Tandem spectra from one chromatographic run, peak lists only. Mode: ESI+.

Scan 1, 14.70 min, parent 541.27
25-100%: [509.348, 523.365]
5-25%: [437.242, 453.458, 466.540, 467.420, 479.433, 481.397, 495.349, 497.416, 505.358, 508.338, 511.321, 522.490]

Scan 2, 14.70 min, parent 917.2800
25-100%: [873.628, 884.518, 885.511, 898.489, 899.514]
5-25%: [788.488, 789.578, 843.562, 855.629, 856.538, 857.588, 872.488, 880.515, 881.681]

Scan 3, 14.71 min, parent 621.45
25-100%: [561.376, 577.477, 589.410, 603.395]
5-25%: [533.358, 545.315, 547.365, 559.408, 562.444, 563.488, 585.303, 588.783, 590.440, 593.383]

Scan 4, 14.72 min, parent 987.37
25-100%: [942.646, 943.578, 954.532, 955.592, 968.584, 969.590]
5-25%: [859.577, 912.880, 913.715, 925.565, 926.678, 941.883, 950.541, 951.548]

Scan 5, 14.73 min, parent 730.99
25-100%: [687.397, 698.417, 699.415, 712.377, 713.424]
5-25%: [603.499, 657.446, 668.493, 669.505, 670.484, 671.494, 686.472, 694.687, 695.557]

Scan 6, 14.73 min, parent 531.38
25-100%: [487.282, 499.259, 513.395]
5-25%: [403.393, 443.421, 455.322, 457.402, 469.404, 471.331, 495.324, 500.282, 503.401, 512.694, 514.410]

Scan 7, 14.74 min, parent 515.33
25-100%: [455.388, 471.286, 483.352, 497.414]
5-25%: [387.255, 427.352, 441.307, 453.390, 465.426, 469.242, 479.328, 485.322, 487.355, 498.374]

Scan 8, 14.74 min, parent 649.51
25-100%: [605.301, 617.374, 631.452]
5-25%: [521.382, 561.340, 575.373, 587.433, 589.468, 613.394, 616.729, 618.333, 619.386, 630.733, 632.492]

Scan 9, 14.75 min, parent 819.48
25-100%: [775.492, 787.428, 801.536]
5-25%: [691.385, 731.665, 743.561, 745.503, 757.422, 759.451, 760.504, 783.498, 788.535, 789.566, 802.516]

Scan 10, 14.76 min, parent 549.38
25-100%: [489.350, 505.301, 517.361, 531.275]
5-25%: [421.373, 447.390, 461.325, 473.239, 475.355, 487.374, 513.402, 518.341, 519.422, 532.316]

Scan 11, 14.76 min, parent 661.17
25-100%: [617.426, 628.346, 629.404, 642.510, 643.431]
5-25%: [533.517, 585.417, 587.381, 599.471, 601.399, 611.359, 616.398, 624.569, 625.476]

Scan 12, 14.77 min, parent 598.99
25-100%: [485.472, 566.381, 567.342, 580.475, 581.432]
5-25%: [322.353, 355.330, 372.371, 453.466, 467.460, 468.438, 538.346, 539.374, 555.336]

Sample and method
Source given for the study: uncultured eukaryote
Mass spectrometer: LTQ XL
Preparation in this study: Seawater dissolved organic matter extracted on PPL resin, eluted with methanol; LTQ XL mass spectrometry.
Study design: Solid-phase extracts of marine dissolved organic matter from seawater collected at a pier were analysed by mass spectrometry. The runs are test injections of the extracts plus a methanol blank, with no experimental comparison.
Extract: PPL resin solid-phase extraction, methanol eluate
Setting: pier seawater
Material: marine dissolved organic matter from seawater
Method: LTQ XL
Study: SIO Pierwater Marine DOM extract by PPL Resin
Tags: Marine DOM
Repository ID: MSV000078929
